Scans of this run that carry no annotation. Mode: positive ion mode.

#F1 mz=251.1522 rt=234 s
#Mass | Height (%)
234.950 | 100
216.938 | 78
198.939 | 61
204.944 | 58
180.919 | 54
185.902 | 51
245.966 | 40
139.158 | 37
84.958 | 33

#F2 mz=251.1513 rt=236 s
#Mass | Height (%)
234.950 | 100
198.933 | 27
147.080 | 19
232.931 | 13
230.920 | 12
247.999 | 12

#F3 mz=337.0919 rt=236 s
#Mass | Height (%)
302.106 | 100
205.118 | 97
289.139 | 92
335.137 | 88
335.216 | 88
266.948 | 77
277.024 | 75
168.071 | 68
277.173 | 68
267.918 | 62

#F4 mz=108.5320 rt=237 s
#Mass | Height (%)
97.027 | 100
93.872 | 77
91.024 | 74
104.948 | 13

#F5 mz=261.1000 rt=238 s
#Mass | Height (%)
243.060 | 100
140.996 | 72
212.160 | 61
209.119 | 56
207.893 | 55
242.120 | 52
212.911 | 49
197.087 | 45
202.107 | 34
227.254 | 10

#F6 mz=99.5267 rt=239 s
#Mass | Height (%)
99.530 | 100
90.523 | 63
97.026 | 58
87.007 | 39
91.505 | 5

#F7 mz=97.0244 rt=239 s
#Mass | Height (%)
88.024 | 100
78.997 | 43

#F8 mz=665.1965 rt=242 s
#Mass | Height (%)
563.340 | 100
607.959 | 99
155.089 | 90
342.307 | 83
422.347 | 83
318.187 | 78
239.147 | 76
584.923 | 76
133.089 | 75
458.140 | 75

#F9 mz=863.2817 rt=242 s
#Mass | Height (%)
187.076 | 100
181.076 | 89
633.696 | 77
209.079 | 75
302.107 | 73
432.151 | 71
613.734 | 71
205.048 | 69
433.164 | 68
814.133 | 68

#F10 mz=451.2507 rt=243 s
#Mass | Height (%)
449.253 | 100
335.177 | 36
103.074 | 31
409.071 | 28
268.162 | 26
412.852 | 26
224.011 | 25
347.158 | 25
411.019 | 25
332.013 | 24

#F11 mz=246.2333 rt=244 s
#Mass | Height (%)
227.189 | 100
173.099 | 96
211.993 | 89
142.119 | 26

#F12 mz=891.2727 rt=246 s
#Mass | Height (%)
889.528 | 100
889.178 | 81
377.873 | 53
740.232 | 53
888.835 | 50
853.983 | 47
515.281 | 47
205.045 | 43
690.079 | 43
263.018 | 42

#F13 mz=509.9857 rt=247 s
#Mass | Height (%)
507.509 | 100
498.494 | 98
133.083 | 65
177.111 | 60
367.175 | 40
146.092 | 35
200.043 | 33
233.120 | 32
313.101 | 30
327.178 | 30

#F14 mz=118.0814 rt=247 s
#Mass | Height (%)
118.085 | 100
118.032 | 17

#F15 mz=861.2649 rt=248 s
#Mass | Height (%)
175.035 | 100
859.526 | 58
205.046 | 47
453.151 | 39
290.091 | 36
858.877 | 35
636.205 | 31
219.066 | 29
180.073 | 29
734.105 | 29

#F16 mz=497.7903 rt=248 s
#Mass | Height (%)
261.106 | 100
103.074 | 58
202.108 | 35
133.081 | 27
89.059 | 23
333.136 | 23
117.089 | 21
199.109 | 21
351.218 | 21
159.068 | 20

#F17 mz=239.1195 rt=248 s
#Mass | Height (%)
163.075 | 100
117.091 | 32
216.018 | 21
105.034 | 18
211.133 | 18
231.946 | 17
94.112 | 5

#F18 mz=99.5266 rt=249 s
#Mass | Height (%)
97.026 | 100
88.021 | 81
81.522 | 75
99.528 | 58
88.522 | 57

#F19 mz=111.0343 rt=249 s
#Mass | Height (%)
99.015 | 100
97.026 | 85
82.022 | 75
79.013 | 14

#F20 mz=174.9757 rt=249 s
#Mass | Height (%)
174.980 | 100
156.974 | 29
167.945 | 16
108.057 | 15
157.961 | 14
138.984 | 14
156.946 | 9
128.976 | 5

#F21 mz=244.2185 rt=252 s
#Mass | Height (%)
133.997 | 100
158.054 | 99
184.207 | 73
242.253 | 43

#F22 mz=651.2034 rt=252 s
#Mass | Height (%)
340.068 | 100
425.213 | 82
398.103 | 79
398.168 | 75
163.079 | 74
570.882 | 71
481.250 | 70
298.215 | 69
330.833 | 68
631.798 | 67

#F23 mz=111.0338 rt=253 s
#Mass | Height (%)
88.022 | 100
87.002 | 59
100.031 | 48
74.974 | 42
88.005 | 39
97.026 | 30
105.013 | 23
74.929 | 21

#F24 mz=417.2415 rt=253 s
#Mass | Height (%)
103.076 | 100
167.072 | 98
205.101 | 64
102.100 | 61
334.130 | 60
336.177 | 58
275.181 | 57
327.880 | 56
206.967 | 53
222.924 | 51

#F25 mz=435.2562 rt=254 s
#Mass | Height (%)
167.069 | 100
147.099 | 97
103.078 | 68
133.083 | 68
129.091 | 61
419.217 | 59
433.225 | 58
417.262 | 53
337.100 | 52
222.159 | 50

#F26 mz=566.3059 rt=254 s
#Mass | Height (%)
103.075 | 100
147.103 | 84
329.118 | 55
350.896 | 54
481.258 | 51
319.122 | 50
563.314 | 49
538.671 | 48
463.293 | 48
536.835 | 43

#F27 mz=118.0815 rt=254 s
#Mass | Height (%)
118.084 | 100
100.021 | 48

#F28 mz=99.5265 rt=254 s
#Mass | Height (%)
97.028 | 100
88.023 | 40
97.002 | 22

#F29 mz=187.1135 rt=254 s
#Mass | Height (%)
153.085 | 100
142.053 | 83
177.147 | 15

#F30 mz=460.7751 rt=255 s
#Mass | Height (%)
103.074 | 100
133.082 | 52
117.091 | 41
221.142 | 36
104.077 | 35
190.123 | 32
161.118 | 28
403.233 | 27
147.100 | 26
199.092 | 24

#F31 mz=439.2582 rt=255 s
#Mass | Height (%)
103.075 | 100
177.111 | 49
437.293 | 42
209.127 | 41
425.152 | 39
314.879 | 38
338.671 | 34
437.229 | 32
191.137 | 31
215.146 | 30

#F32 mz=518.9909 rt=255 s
#Mass | Height (%)
433.956 | 100
498.515 | 70
258.030 | 65
507.994 | 63
498.480 | 62
485.275 | 60
152.962 | 59
507.512 | 59
453.848 | 57
502.523 | 53

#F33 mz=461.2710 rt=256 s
#Mass | Height (%)
103.075 | 100
158.094 | 51
89.059 | 50
222.134 | 34
113.054 | 33
319.198 | 32
129.087 | 31
178.114 | 29
354.185 | 29
129.052 | 28

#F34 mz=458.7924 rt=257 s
#Mass | Height (%)
103.074 | 100
117.090 | 99
221.149 | 73
131.065 | 57
207.140 | 53
413.105 | 51
89.059 | 46
438.230 | 44
252.142 | 43
173.119 | 41

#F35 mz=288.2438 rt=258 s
#Mass | Height (%)
252.231 | 100
288.247 | 37
253.235 | 35
193.028 | 32
240.231 | 28
142.158 | 28
150.133 | 28
177.092 | 25
183.877 | 24
222.219 | 23

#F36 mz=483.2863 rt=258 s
#Mass | Height (%)
103.075 | 100
133.087 | 95
117.090 | 93
147.101 | 64
331.168 | 54
89.062 | 54
483.285 | 54
277.088 | 49
191.127 | 44
456.130 | 42

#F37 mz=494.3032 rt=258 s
#Mass | Height (%)
103.075 | 100
492.289 | 93
492.792 | 91
133.085 | 80
161.115 | 78
117.090 | 75
177.113 | 46
99.077 | 35
209.142 | 33
492.337 | 32

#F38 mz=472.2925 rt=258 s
#Mass | Height (%)
103.076 | 100
470.276 | 67
470.781 | 58
147.101 | 57
89.058 | 36
221.132 | 19
462.716 | 18
305.124 | 18
323.128 | 17
188.103 | 16

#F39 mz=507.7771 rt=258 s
#Mass | Height (%)
498.492 | 100
103.073 | 90
147.101 | 83
505.314 | 82
239.146 | 55
89.059 | 48
177.111 | 40
133.085 | 39
504.788 | 39
147.127 | 38

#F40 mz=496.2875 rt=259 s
#Mass | Height (%)
89.062 | 100
161.119 | 79
493.297 | 74
251.071 | 70
177.110 | 60
133.085 | 58
235.153 | 56
221.151 | 53
145.052 | 53
381.842 | 53

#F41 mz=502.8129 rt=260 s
#Mass | Height (%)
103.076 | 100
147.102 | 55
117.090 | 39
191.127 | 29
199.095 | 28
133.085 | 28
306.079 | 21
249.169 | 20
501.220 | 20
239.133 | 20

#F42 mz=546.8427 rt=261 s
#Mass | Height (%)
103.076 | 100
147.101 | 71
161.116 | 34
117.092 | 32
223.150 | 26
202.119 | 25
209.143 | 22
537.987 | 21
317.216 | 20
540.337 | 19

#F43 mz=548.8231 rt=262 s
#Mass | Height (%)
103.074 | 100
147.101 | 57
117.089 | 53
89.060 | 47
177.111 | 38
547.290 | 38
514.306 | 32
253.170 | 31
535.512 | 30
149.072 | 29

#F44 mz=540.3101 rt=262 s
#Mass | Height (%)
103.075 | 100
507.495 | 95
498.496 | 60
147.102 | 45
395.484 | 31
165.089 | 30
509.992 | 29
464.812 | 27
117.090 | 27
406.867 | 27

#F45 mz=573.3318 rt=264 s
#Mass | Height (%)
573.336 | 100
103.075 | 49
161.118 | 39
147.103 | 28
117.093 | 26
177.111 | 23
570.851 | 22
311.208 | 20
571.361 | 18
133.083 | 18

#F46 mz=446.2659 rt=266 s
#Mass | Height (%)
103.075 | 100
147.100 | 52
117.090 | 50
177.112 | 45
191.126 | 34
133.085 | 24
85.064 | 20
202.120 | 20
428.836 | 19
253.153 | 18

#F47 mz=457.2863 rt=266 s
#Mass | Height (%)
103.074 | 100
133.086 | 60
177.112 | 36
147.101 | 27
89.057 | 24
117.089 | 23
191.126 | 19
221.139 | 17
104.080 | 15
455.773 | 13

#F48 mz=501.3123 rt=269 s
#Mass | Height (%)
103.075 | 100
147.100 | 82
117.090 | 72
133.085 | 62
177.111 | 55
499.298 | 48
191.128 | 21
89.059 | 19
104.077 | 17
235.152 | 14

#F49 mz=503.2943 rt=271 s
#Mass | Height (%)
103.074 | 100
177.110 | 81
147.101 | 42
133.082 | 36
117.089 | 32
89.056 | 29
342.413 | 20
235.155 | 20
133.106 | 18
453.257 | 17

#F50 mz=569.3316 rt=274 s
#Mass | Height (%)
103.075 | 100
147.101 | 99
117.091 | 61
209.134 | 36
199.100 | 32
133.084 | 30
482.337 | 28
89.060 | 27
556.186 | 26
165.104 | 24

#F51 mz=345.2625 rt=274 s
#Mass | Height (%)
226.216 | 100
227.220 | 18
343.210 | 4

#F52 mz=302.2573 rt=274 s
#Mass | Height (%)
266.248 | 100
284.256 | 22
267.246 | 16
236.238 | 14
264.231 | 7
183.180 | 6
246.221 | 6
285.269 | 5
200.203 | 4
284.295 | 4

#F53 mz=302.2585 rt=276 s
#Mass | Height (%)
266.244 | 100
284.257 | 83
267.254 | 62
229.851 | 30
264.232 | 27
186.920 | 27
236.240 | 26
113.060 | 26
246.216 | 24
231.946 | 22

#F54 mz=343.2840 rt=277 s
#Mass | Height (%)
240.231 | 100
241.236 | 15

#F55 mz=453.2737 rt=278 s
#Mass | Height (%)
103.074 | 100
147.100 | 86
133.085 | 65
161.116 | 45
117.089 | 39
451.249 | 29
205.140 | 29
329.889 | 26
177.113 | 25
191.126 | 23

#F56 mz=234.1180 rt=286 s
#Mass | Height (%)
212.975 | 100
222.015 | 98
160.988 | 94
215.127 | 86
164.947 | 66
223.117 | 65
230.982 | 63
193.000 | 62
203.998 | 62
225.122 | 61

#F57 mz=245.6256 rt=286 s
#Mass | Height (%)
234.124 | 100
88.078 | 89
222.747 | 78
222.843 | 41
241.104 | 39
242.021 | 34
237.816 | 28
223.216 | 23
232.209 | 11

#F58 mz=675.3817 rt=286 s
#Mass | Height (%)
147.101 | 100
672.926 | 66
103.074 | 64
673.438 | 62
133.086 | 49
177.111 | 44
117.089 | 25
205.143 | 22
209.128 | 21
161.115 | 20

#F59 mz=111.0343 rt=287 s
#Mass | Height (%)
99.530 | 100
108.533 | 24
93.036 | 18
97.186 | 16
79.017 | 7
102.535 | 6

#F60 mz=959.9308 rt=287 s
#Mass | Height (%)
835.025 | 100
197.058 | 88
758.370 | 85
865.805 | 84
283.115 | 79
239.104 | 75
595.759 | 75
227.169 | 74
376.247 | 74
590.074 | 70

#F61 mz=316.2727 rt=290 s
#Mass | Height (%)
280.263 | 100
298.275 | 24
281.265 | 18
250.254 | 13
278.245 | 9
197.187 | 7
262.253 | 6
299.278 | 6
260.237 | 5

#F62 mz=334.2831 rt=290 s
#Mass | Height (%)
227.197 | 100
294.238 | 96
316.291 | 83
149.097 | 81
314.273 | 53
235.903 | 51
183.103 | 50
181.117 | 49
254.245 | 49
262.907 | 48

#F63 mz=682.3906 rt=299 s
#Mass | Height (%)
679.928 | 100
133.084 | 59
147.098 | 49
506.818 | 48
680.437 | 47
199.129 | 43
664.020 | 43
89.066 | 42
389.847 | 41
458.830 | 41

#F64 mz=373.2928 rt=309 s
#Mass | Height (%)
254.247 | 100
255.246 | 15
368.698 | 6
356.892 | 5
352.989 | 5
332.140 | 5
259.206 | 5
253.831 | 4
289.851 | 4
278.999 | 4

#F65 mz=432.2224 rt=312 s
#Mass | Height (%)
119.085 | 100
415.212 | 98
135.079 | 26
367.145 | 24
281.135 | 22
416.218 | 18
300.108 | 15
120.087 | 13
169.050 | 12
103.071 | 12

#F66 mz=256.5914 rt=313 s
#Mass | Height (%)
245.094 | 100
227.080 | 85
236.083 | 82
178.056 | 77
169.051 | 68
254.095 | 63
227.052 | 46
247.089 | 46
227.243 | 40
237.092 | 40

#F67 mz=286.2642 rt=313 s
#Mass | Height (%)
268.262 | 100
250.254 | 20
106.087 | 17
269.269 | 12
238.255 | 8
256.927 | 5
270.269 | 4
251.239 | 4
121.098 | 4

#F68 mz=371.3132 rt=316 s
#Mass | Height (%)
268.263 | 100
269.266 | 16

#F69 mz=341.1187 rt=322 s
#Mass | Height (%)
208.965 | 100
323.117 | 89
174.973 | 69
279.180 | 68
172.940 | 64
190.962 | 63
261.181 | 55
325.257 | 45
153.090 | 40
268.148 | 40

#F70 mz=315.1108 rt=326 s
#Mass | Height (%)
149.059 | 100
268.261 | 31
313.321 | 27
150.062 | 19
105.034 | 9
269.264 | 7
106.034 | 5
313.176 | 4

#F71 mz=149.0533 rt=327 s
#Mass | Height (%)
105.032 | 100
112.000 | 32
145.489 | 25

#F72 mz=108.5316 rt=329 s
#Mass | Height (%)
98.511 | 100

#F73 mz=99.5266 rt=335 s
#Mass | Height (%)
97.029 | 100
79.017 | 62
87.000 | 50
98.025 | 48
88.018 | 33

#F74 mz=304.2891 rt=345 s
#Mass | Height (%)
212.237 | 100
91.052 | 35
284.873 | 11
155.142 | 10
213.238 | 10
221.145 | 9
129.055 | 8
166.056 | 7
266.953 | 7
200.108 | 6

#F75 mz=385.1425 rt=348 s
#Mass | Height (%)
367.145 | 100
287.187 | 32
305.198 | 23
261.176 | 19
296.296 | 15
225.152 | 13
288.200 | 13
349.136 | 12
368.151 | 10
285.865 | 8

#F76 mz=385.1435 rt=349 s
#Mass | Height (%)
367.147 | 100
287.190 | 50
305.202 | 36
349.134 | 24
269.179 | 22
368.150 | 13
261.171 | 9
367.201 | 7
288.195 | 6
243.164 | 5

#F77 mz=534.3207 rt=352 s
#Mass | Height (%)
133.087 | 100
531.865 | 73
423.350 | 61
117.088 | 55
532.323 | 53
281.167 | 51
203.108 | 47
131.107 | 45
147.106 | 44
205.138 | 44

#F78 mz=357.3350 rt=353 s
#Mass | Height (%)
296.294 | 100
297.296 | 25

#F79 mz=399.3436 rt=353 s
#Mass | Height (%)
296.292 | 100
297.295 | 21
310.917 | 8
109.095 | 6
296.338 | 6
270.915 | 5
354.858 | 5
259.058 | 5
327.157 | 5
291.150 | 5

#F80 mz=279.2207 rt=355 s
#Mass | Height (%)
110.104 | 100
123.115 | 77
151.148 | 76
95.084 | 72
195.139 | 59
109.101 | 55
131.083 | 47
209.151 | 47
181.164 | 41
216.935 | 41

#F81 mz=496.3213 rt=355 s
#Mass | Height (%)
184.074 | 100
494.379 | 45
468.221 | 45
321.675 | 41
450.206 | 37
86.096 | 37
207.154 | 35
133.081 | 32
147.098 | 30
459.257 | 30

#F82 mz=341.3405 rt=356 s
#Mass | Height (%)
296.294 | 100
163.076 | 13
297.298 | 11

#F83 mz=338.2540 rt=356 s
#Mass | Height (%)
296.302 | 100
261.890 | 53
152.076 | 38
327.664 | 37
290.904 | 34
199.061 | 31
217.120 | 27
300.946 | 25
318.874 | 24
250.825 | 22

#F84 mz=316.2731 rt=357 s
#Mass | Height (%)
106.085 | 100
255.229 | 37
298.270 | 13
107.092 | 12
105.029 | 9
137.130 | 9
260.917 | 9
256.236 | 8
106.918 | 7
176.998 | 6

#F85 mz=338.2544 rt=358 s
#Mass | Height (%)
296.291 | 100
302.863 | 79
109.098 | 72
304.142 | 67
312.843 | 60
335.110 | 53
277.158 | 50
321.931 | 42
270.090 | 41
272.951 | 40

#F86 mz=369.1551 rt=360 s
#Mass | Height (%)
142.938 | 100
367.208 | 45
141.090 | 39
349.284 | 36
271.168 | 32
144.932 | 24
291.063 | 24
247.128 | 20
329.208 | 15
268.269 | 14

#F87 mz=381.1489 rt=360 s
#Mass | Height (%)
301.202 | 100
261.173 | 54
319.211 | 42
243.160 | 32
255.164 | 26
302.207 | 24
283.189 | 23
363.150 | 22
337.224 | 20
279.174 | 18

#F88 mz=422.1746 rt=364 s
#Mass | Height (%)
399.179 | 100
381.162 | 89
341.261 | 57
301.200 | 55
263.075 | 38
332.851 | 38
382.167 | 36
328.865 | 35
420.185 | 35
322.316 | 35

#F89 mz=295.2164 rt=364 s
#Mass | Height (%)
277.213 | 100
179.140 | 48
180.145 | 41
274.088 | 33
99.079 | 31
284.968 | 26
235.165 | 26
255.124 | 26
139.077 | 25
162.137 | 25

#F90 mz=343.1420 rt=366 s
#Mass | Height (%)
163.074 | 100
341.353 | 68
296.295 | 36
164.077 | 10
105.032 | 10
297.297 | 7
99.988 | 5

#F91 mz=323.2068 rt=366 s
#Mass | Height (%)
182.900 | 100
260.908 | 96
228.968 | 95
212.918 | 87
321.240 | 86
196.103 | 82
305.238 | 73
195.175 | 20
101.048 | 19
188.054 | 19

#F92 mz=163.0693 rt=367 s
#Mass | Height (%)
105.033 | 100
139.036 | 33

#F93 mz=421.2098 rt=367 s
#Mass | Height (%)
341.265 | 100
342.271 | 23
419.182 | 20
402.171 | 8
383.162 | 6
242.156 | 5
371.205 | 5
401.168 | 5
306.782 | 4

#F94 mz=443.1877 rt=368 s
#Mass | Height (%)
363.311 | 100
437.183 | 61
419.174 | 51
195.123 | 30
133.084 | 28
153.063 | 23
420.188 | 21
436.371 | 20
128.081 | 19
401.166 | 19

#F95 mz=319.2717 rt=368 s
#Mass | Height (%)
317.212 | 100
151.099 | 47
90.062 | 41
241.944 | 32
89.060 | 22
133.083 | 21
107.067 | 20
163.109 | 20
113.131 | 18
303.262 | 18

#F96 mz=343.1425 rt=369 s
#Mass | Height (%)
163.075 | 100
341.350 | 61
296.294 | 34
297.297 | 28
164.076 | 13
163.109 | 8
105.032 | 8
133.077 | 6
324.661 | 5
112.972 | 5

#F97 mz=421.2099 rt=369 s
#Mass | Height (%)
341.269 | 100
342.263 | 48
419.177 | 46
383.154 | 27
407.085 | 23
399.244 | 22
222.979 | 20
170.119 | 19
319.008 | 19
405.339 | 18

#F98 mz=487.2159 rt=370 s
#Mass | Height (%)
367.282 | 100
484.210 | 47
249.114 | 46
318.809 | 46
167.112 | 42
142.938 | 39
226.054 | 39
341.855 | 36
485.317 | 36
191.127 | 35

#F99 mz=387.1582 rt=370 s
#Mass | Height (%)
369.161 | 100
351.156 | 35
190.951 | 33
172.944 | 24
208.966 | 24
333.138 | 16
370.166 | 15
308.907 | 14
290.053 | 14
351.274 | 12

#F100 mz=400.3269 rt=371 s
#Mass | Height (%)
153.091 | 100
363.313 | 83
398.283 | 74
209.080 | 65
390.018 | 65
262.919 | 61
248.995 | 60
343.208 | 55
343.146 | 53
385.246 | 51

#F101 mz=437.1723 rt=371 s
#Mass | Height (%)
419.181 | 100
302.231 | 43
233.076 | 42
415.011 | 36
117.090 | 32
341.275 | 31
200.152 | 30
429.271 | 30
378.843 | 29
222.971 | 28

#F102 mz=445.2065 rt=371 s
#Mass | Height (%)
333.099 | 100
220.971 | 87
363.311 | 63
202.961 | 51
334.100 | 28
195.125 | 20
365.311 | 12
364.308 | 11
315.082 | 11
327.263 | 10

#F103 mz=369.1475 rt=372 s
#Mass | Height (%)
367.258 | 100
190.956 | 97
172.942 | 92
136.917 | 80
280.941 | 67
133.089 | 64
250.155 | 60
184.936 | 58
322.305 | 55
323.132 | 51

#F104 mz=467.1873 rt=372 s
#Mass | Height (%)
385.293 | 100
386.297 | 34
355.078 | 34
198.964 | 27
242.951 | 20
311.094 | 13
387.295 | 9
465.241 | 8
257.107 | 8
344.804 | 7

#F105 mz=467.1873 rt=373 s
#Mass | Height (%)
355.079 | 100
385.291 | 77
242.956 | 63
198.963 | 47
133.088 | 27
311.097 | 25
357.809 | 23
386.301 | 22
338.896 | 21
200.953 | 20

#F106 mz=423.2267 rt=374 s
#Mass | Height (%)
198.991 | 100
113.133 | 14
180.978 | 13
200.987 | 9
218.998 | 8

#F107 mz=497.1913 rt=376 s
#Mass | Height (%)
275.119 | 100
293.127 | 78
495.305 | 44
341.093 | 43
323.087 | 35
479.201 | 32
385.097 | 30
258.110 | 27
405.087 | 26
303.108 | 23

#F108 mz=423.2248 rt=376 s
#Mass | Height (%)
198.990 | 100
99.011 | 31
217.002 | 25
101.022 | 16
180.982 | 16
365.178 | 11
193.138 | 10
96.048 | 9
408.341 | 9
215.162 | 8

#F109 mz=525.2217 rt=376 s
#Mass | Height (%)
445.283 | 100
233.069 | 92
207.054 | 53
409.344 | 51
276.161 | 46
389.884 | 45
313.202 | 44
365.205 | 42
185.048 | 41
286.098 | 40

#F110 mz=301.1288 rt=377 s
#Mass | Height (%)
275.166 | 100
212.919 | 97
213.911 | 94
258.254 | 92
259.054 | 92
239.143 | 80
209.181 | 71
159.114 | 60
299.056 | 54
132.150 | 21

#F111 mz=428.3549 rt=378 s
#Mass | Height (%)
426.358 | 100
309.276 | 88
257.162 | 42
426.263 | 37
123.113 | 33
267.080 | 32
369.249 | 31
383.405 | 31
421.207 | 30
171.104 | 30

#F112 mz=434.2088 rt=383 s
#Mass | Height (%)
416.216 | 100
417.229 | 32
293.144 | 29
225.080 | 23
225.111 | 23
350.403 | 22
394.668 | 21
307.822 | 20
376.833 | 18
356.217 | 17

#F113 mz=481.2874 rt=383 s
#Mass | Height (%)
418.368 | 100
434.230 | 93
479.242 | 92
337.662 | 89
243.032 | 86
89.057 | 85
85.030 | 84
283.258 | 83
295.256 | 79
188.097 | 78

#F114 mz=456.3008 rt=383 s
#Mass | Height (%)
389.257 | 100
199.111 | 87
303.868 | 84
240.113 | 84
329.092 | 81
193.194 | 78
454.269 | 75
117.088 | 75
344.879 | 74
434.223 | 73

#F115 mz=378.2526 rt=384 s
#Mass | Height (%)
140.036 | 100
363.306 | 39
376.215 | 19
361.221 | 17
249.065 | 17
254.876 | 17
353.335 | 16
350.305 | 15
355.201 | 12
375.247 | 12

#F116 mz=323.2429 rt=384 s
#Mass | Height (%)
283.263 | 100
224.901 | 92
99.082 | 81
321.234 | 71
255.083 | 57
123.111 | 53
303.189 | 46
206.063 | 40
285.165 | 40
153.143 | 13

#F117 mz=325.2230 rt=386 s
#Mass | Height (%)
323.254 | 100
116.994 | 36
181.161 | 29
189.039 | 27
225.133 | 27
230.165 | 26
265.250 | 26
323.307 | 25
305.163 | 25
192.191 | 24

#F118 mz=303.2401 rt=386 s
#Mass | Height (%)
285.240 | 100
211.205 | 48
286.256 | 20
109.102 | 15
95.085 | 14
98.103 | 9
111.111 | 9
211.994 | 9
212.207 | 8
151.148 | 8

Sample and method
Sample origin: Homo sapiens
MS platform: maXis
Study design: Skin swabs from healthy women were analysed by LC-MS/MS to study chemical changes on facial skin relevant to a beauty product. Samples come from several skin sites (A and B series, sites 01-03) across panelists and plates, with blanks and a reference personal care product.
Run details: clinical group: healthy; material: facial skin swab; method: C18 reverse phase, ESI positive, maXis; extract: ethanol-water 1:1
Study: Shiseido skin samples
Repository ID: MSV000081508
